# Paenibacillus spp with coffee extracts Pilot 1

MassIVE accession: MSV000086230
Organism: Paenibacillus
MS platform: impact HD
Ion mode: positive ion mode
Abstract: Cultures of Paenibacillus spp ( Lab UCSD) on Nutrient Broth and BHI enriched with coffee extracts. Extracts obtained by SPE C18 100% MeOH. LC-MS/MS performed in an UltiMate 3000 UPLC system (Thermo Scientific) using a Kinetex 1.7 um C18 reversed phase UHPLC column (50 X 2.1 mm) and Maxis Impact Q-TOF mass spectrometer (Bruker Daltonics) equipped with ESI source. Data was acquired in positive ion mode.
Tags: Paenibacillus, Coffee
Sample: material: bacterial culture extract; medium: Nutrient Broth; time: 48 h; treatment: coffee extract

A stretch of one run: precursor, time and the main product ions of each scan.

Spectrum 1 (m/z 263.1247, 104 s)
No.	m/z	Relative intensity
1	120.054	100
2	116.043	19
3	70.032	17
4	103.026	15
5	110.043	7
6	121.058	6
7	84.050	6
8	91.024	4
9	129.078	4

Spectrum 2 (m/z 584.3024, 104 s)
No.	m/z	Relative intensity
1	414.192	100
2	244.114	89
3	155.059	55
4	171.055	48
5	127.061	31
6	129.077	29
7	339.157	28
8	415.196	26
9	169.076	24
10	456.239	24
11	301.140	23
12	227.121	23
13	268.116	22
14	70.032	20
15	226.101	19
16	286.163	17
17	311.161	17
18	183.129	17
19	86.065	16
20	245.116	14
21	163.017	13
22	187.088	13
23	143.093	12
24	173.071	12
25	143.057	12
26	141.077	12
27	110.044	11
28	270.131	11

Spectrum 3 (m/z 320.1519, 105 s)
No.	m/z	Relative intensity
1	86.065	100
2	143.094	92
3	70.032	24
4	120.054	23
5	133.007	21
6	150.035	18
7	110.043	17
8	127.061	16
9	104.024	15
10	129.077	14
11	159.090	13
12	84.049	11
13	173.107	9
14	132.077	7
15	72.048	6
16	263.125	6
17	144.097	6
18	155.058	5
19	87.068	5
20	136.051	5
21	175.099	5

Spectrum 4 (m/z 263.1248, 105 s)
No.	m/z	Relative intensity
1	120.054	100
2	116.044	19
3	103.026	17
4	70.032	14
5	110.044	8
6	121.058	7
7	84.049	5
8	129.077	4

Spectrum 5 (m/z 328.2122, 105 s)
No.	m/z	Relative intensity
1	229.139	100
2	70.032	70
3	86.065	47
4	215.122	45
5	129.077	39
6	110.044	37
7	183.129	36
8	136.051	32
9	120.054	31
10	84.050	22
11	107.021	15
12	72.047	12
13	230.140	12
14	169.112	11
15	227.123	11
16	156.055	10
17	175.098	9
18	100.047	9
19	112.059	8
20	127.060	8
21	115.060	7
22	84.013	7
23	116.044	7
24	211.129	6
25	98.031	6
26	119.023	6
27	155.059	5
28	91.023	5

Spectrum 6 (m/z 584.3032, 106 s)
No.	m/z	Relative intensity
1	244.114	100
2	414.191	98
3	155.059	67
4	171.055	61
5	227.122	44
6	129.077	43
7	127.061	37
8	169.076	31
9	415.194	30
10	301.139	29
11	226.102	29
12	339.156	28
13	268.115	27
14	456.239	25
15	70.031	24
16	86.065	23
17	183.129	22
18	311.160	18
19	163.017	18
20	245.117	18
21	187.089	17
22	197.110	17
23	286.162	17
24	110.043	17
25	143.094	16
26	173.071	16
27	228.122	14
28	156.058	14

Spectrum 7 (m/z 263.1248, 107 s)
No.	m/z	Relative intensity
1	120.054	100
2	116.044	20
3	103.026	16
4	70.031	11
5	121.057	7
6	110.044	4

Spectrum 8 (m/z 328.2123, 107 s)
No.	m/z	Relative intensity
1	229.138	100
2	70.032	72
3	215.121	43
4	136.051	36
5	86.065	35
6	183.129	28
7	110.044	24
8	129.077	22
9	120.054	21
10	169.112	13
11	72.047	12
12	84.050	12
13	230.141	11
14	227.124	9
15	100.047	9
16	107.021	8
17	112.059	8
18	156.055	8
19	173.107	7
20	91.024	7
21	119.023	7
22	116.043	7
23	175.099	6
24	187.123	5
25	216.124	5
26	219.115	5
27	142.098	4
28	115.060	4

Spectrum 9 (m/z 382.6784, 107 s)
No.	m/z	Relative intensity
1	244.150	100
2	173.108	93
3	183.129	82
4	286.163	64
5	167.060	55
6	129.077	50
7	120.054	50
8	70.031	47
9	136.051	45
10	195.058	40
11	86.065	37
12	227.123	37
13	211.127	36
14	217.116	33
15	147.089	32
16	110.043	32
17	196.041	32
18	361.120	29
19	84.049	26
20	156.054	25
21	343.109	23
22	173.071	23
23	169.112	22
24	197.110	22
25	177.081	22
26	178.029	21
27	178.085	19
28	98.946	18

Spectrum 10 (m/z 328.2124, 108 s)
No.	m/z	Relative intensity
1	229.138	100
2	136.051	75
3	70.032	56
4	215.122	40
5	86.065	27
6	183.129	25
7	120.054	22
8	119.023	19
9	129.077	16
10	110.044	16
11	91.024	14
12	169.112	12
13	84.050	11
14	100.046	11
15	230.140	10
16	227.122	9
17	72.047	9
18	137.055	7
19	175.099	5
20	112.060	5
21	107.020	5
22	156.055	5
23	142.098	4
24	146.035	4
25	219.115	4
26	98.030	4

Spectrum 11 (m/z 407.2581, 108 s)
No.	m/z	Relative intensity
1	129.077	100
2	84.050	59
3	120.054	58
4	86.065	21
5	227.122	19
6	136.051	15
7	231.133	13
8	110.043	11
9	197.146	10
10	70.032	10
11	127.061	9
12	173.107	8
13	130.080	8
14	130.024	8
15	186.107	8
16	156.054	7
17	207.094	7
18	121.057	7
19	175.098	6
20	203.085	6
21	258.146	6
22	407.259	6
23	147.052	6
24	155.060	5
25	279.156	5
26	294.168	5
27	85.053	4
28	101.078	4

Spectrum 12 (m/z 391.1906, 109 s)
No.	m/z	Relative intensity
1	120.054	100
2	127.061	79
3	155.058	74
4	86.065	35
5	70.031	29
6	110.043	21
7	129.077	20
8	141.078	18
9	191.098	17
10	227.123	17
11	173.071	13
12	136.051	12
13	72.047	12
14	156.058	12
15	226.102	11
16	183.129	10
17	141.042	10
18	84.049	10
19	173.107	9
20	169.076	9
21	166.066	8
22	113.044	8
23	233.148	7
24	128.064	7
25	157.111	6
26	121.057	6
27	143.095	6
28	175.095	6

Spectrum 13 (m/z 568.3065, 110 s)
No.	m/z	Relative intensity
1	155.059	100
2	127.061	55
3	244.114	54
4	301.139	49
5	226.102	26
6	568.308	26
7	129.077	17
8	169.076	16
9	156.059	13
10	325.177	13
11	183.129	12
12	70.032	12
13	110.044	11
14	227.121	11
15	250.140	11
16	86.065	11
17	359.082	8
18	302.142	8
19	245.117	8
20	212.086	8
21	141.078	7
22	268.151	7
23	493.273	7
24	248.145	7
25	136.051	6
26	240.155	6
27	198.105	6
28	244.149	6

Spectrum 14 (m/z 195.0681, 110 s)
No.	m/z	Relative intensity
1	138.042	100
2	110.043	27
3	195.068	27
4	123.016	15
5	83.029	7
6	139.045	5

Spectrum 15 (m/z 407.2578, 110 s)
No.	m/z	Relative intensity
1	129.077	100
2	84.049	60
3	120.054	59
4	227.122	24
5	86.065	18
6	231.133	14
7	136.051	12
8	197.146	12
9	130.024	10
10	110.043	10
11	70.032	10
12	130.080	9
13	127.061	7
14	147.053	7
15	258.144	7
16	121.057	6
17	186.108	6
18	279.157	6
19	276.157	5
20	207.095	5
21	173.107	5
22	233.148	5
23	407.258	5
24	155.058	4
25	294.169	4
26	230.123	4
27	203.085	4
28	175.098	4

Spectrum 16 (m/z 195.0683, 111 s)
No.	m/z	Relative intensity
1	138.042	100
2	195.069	28
3	110.043	26
4	123.016	15
5	83.029	6
6	109.012	4
7	139.045	4

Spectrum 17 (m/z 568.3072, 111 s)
No.	m/z	Relative intensity
1	155.059	100
2	244.114	55
3	127.061	54
4	301.139	48
5	226.102	28
6	568.307	27
7	169.076	15
8	156.060	12
9	325.176	12
10	250.140	11
11	70.032	11
12	183.130	10
13	129.077	10
14	302.142	9
15	245.117	8
16	141.078	8
17	110.043	8
18	227.120	8
19	86.066	8
20	268.152	7
21	240.155	7
22	493.273	7
23	212.085	6
24	283.128	6
25	198.105	5
26	359.081	5
27	147.052	4
28	136.051	4

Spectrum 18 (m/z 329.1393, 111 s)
No.	m/z	Relative intensity
1	136.051	100
2	119.022	20
3	229.138	19
4	91.024	17
5	70.032	13
6	120.054	12
7	137.054	9
8	86.065	6
9	215.121	6
10	110.043	5
11	230.142	4

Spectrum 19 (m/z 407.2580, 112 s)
No.	m/z	Relative intensity
1	129.077	100
2	84.049	64
3	120.054	60
4	227.122	41
5	86.065	16
6	231.132	14
7	136.051	13
8	110.043	11
9	130.024	11
10	70.032	9
11	147.052	8
12	197.146	8
13	130.079	8
14	258.145	7
15	127.061	7
16	186.107	7
17	121.058	6
18	407.257	6
19	279.157	6
20	155.058	5
21	156.054	5
22	207.094	5
23	173.107	5
24	276.156	5
25	175.098	4
26	233.148	4
27	203.084	4
28	85.053	4

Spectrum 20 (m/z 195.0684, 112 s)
No.	m/z	Relative intensity
1	138.042	100
2	195.069	27
3	110.044	26
4	123.017	15
5	83.029	7
6	109.012	5
7	139.044	4

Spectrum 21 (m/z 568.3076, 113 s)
No.	m/z	Relative intensity
1	155.059	100
2	244.114	55
3	127.061	55
4	301.139	48
5	568.307	28
6	226.102	28
7	169.076	15
8	325.177	12
9	250.140	12
10	156.060	11
11	183.129	11
12	70.032	11
13	302.141	9
14	245.117	8
15	268.152	8
16	141.078	8
17	129.076	7
18	493.272	7
19	240.155	7
20	110.044	6
21	198.105	6
22	86.065	5
23	227.119	5
24	212.085	5
25	297.181	5
26	283.128	5
27	511.284	4
28	465.277	4

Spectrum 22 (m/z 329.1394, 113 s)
No.	m/z	Relative intensity
1	136.051	100
2	119.022	20
3	229.138	19
4	91.024	18
5	70.031	13
6	120.054	13
7	137.054	8
8	86.065	7
9	169.112	5
10	215.122	5
11	230.141	4

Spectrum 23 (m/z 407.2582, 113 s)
No.	m/z	Relative intensity
1	129.077	100
2	120.054	64
3	227.123	61
4	84.050	61
5	86.065	18
6	136.051	15
7	231.133	12
8	110.043	12
9	130.024	10
10	147.052	10
11	70.032	9
12	127.061	9
13	186.107	8
14	258.145	7
15	197.146	7
16	130.080	7
17	276.155	7
18	156.055	7
19	279.157	6
20	407.259	6
21	121.058	6
22	155.059	6
23	85.053	4
24	173.108	4
25	101.078	4
26	233.147	4

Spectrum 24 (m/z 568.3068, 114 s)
No.	m/z	Relative intensity
1	155.059	100
2	244.114	55
3	127.061	53
4	301.139	47
5	568.307	27
6	226.102	27
7	169.076	15
8	325.177	11
9	156.061	11
10	250.141	11
11	183.129	10
12	70.032	10
13	302.142	9
14	245.117	9
15	268.152	8
16	141.078	8
17	493.273	6
18	198.105	6
19	240.155	6
20	212.085	6
21	227.119	6
22	129.076	6
23	110.043	6
24	86.066	5
25	297.180	5
26	465.278	5
27	147.053	4
28	283.127	4

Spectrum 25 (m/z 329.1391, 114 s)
No.	m/z	Relative intensity
1	136.051	100
2	229.138	22
3	119.022	20
4	91.024	18
5	70.032	18
6	120.054	14
7	137.054	10
8	169.112	9
9	86.065	8
10	215.121	6
11	230.142	5
12	110.044	4
13	72.048	4

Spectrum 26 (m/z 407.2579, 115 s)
No.	m/z	Relative intensity
1	129.077	100
2	227.122	98
3	120.054	68
4	84.049	64
5	86.065	22
6	136.051	19
7	231.133	14
8	110.044	13
9	70.032	10
10	186.108	10
11	130.024	9
12	147.052	9
13	197.147	8
14	127.061	7
15	258.145	7
16	130.079	7
17	156.054	7
18	407.259	6
19	175.098	6
20	121.057	6
21	276.157	6
22	86.029	6
23	279.156	5
24	199.125	5
25	85.053	5
26	173.107	5
27	193.078	5
28	155.059	5

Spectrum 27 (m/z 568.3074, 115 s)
No.	m/z	Relative intensity
1	155.059	100
2	244.114	55
3	127.061	54
4	301.139	49
5	226.102	27
6	568.307	26
7	169.076	15
8	250.140	13
9	325.176	12
10	70.031	10
11	183.129	10
12	156.061	10
13	245.117	9
14	302.142	8
15	227.120	8
16	141.078	7
17	268.152	7
18	493.273	7
19	129.076	7
20	212.086	6
21	86.065	6
22	240.155	6
23	198.105	5
24	110.043	5
25	283.127	5
26	297.180	4
27	147.053	4
28	465.278	4

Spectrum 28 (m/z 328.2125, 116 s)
No.	m/z	Relative intensity
1	136.051	100
2	229.138	51
3	70.032	34
4	169.112	29
5	119.022	23
6	91.024	20
7	120.054	17
8	86.065	12
9	215.121	9
10	137.054	8
11	72.048	7
12	183.129	6
13	110.044	5
14	129.077	5
15	230.141	5

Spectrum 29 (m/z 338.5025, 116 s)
No.	m/z	Relative intensity
1	110.043	100
2	120.054	78
3	244.150	46
4	129.076	39
5	147.089	29
6	70.031	27
7	84.049	27
8	86.065	27
9	130.061	23
10	217.116	17
11	226.138	14
12	223.090	12
13	266.147	12
14	209.111	10
15	156.054	9
16	313.176	8
17	155.065	8
18	175.098	8
19	248.135	7
20	226.109	7
21	139.098	7
22	104.024	6
23	121.058	6
24	249.121	6
25	245.154	6
26	84.012	6
27	240.115	6
28	111.047	6

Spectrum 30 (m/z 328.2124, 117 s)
No.	m/z	Relative intensity
1	136.051	100
2	229.138	58
3	70.032	46
4	169.112	37
5	119.022	23
6	91.024	23
7	120.054	15
8	86.066	12
9	72.047	10
10	137.054	9
11	183.129	8
12	215.121	7
13	110.043	6
14	197.110	6
15	230.141	6
16	129.077	5
17	84.050	5
18	100.047	4
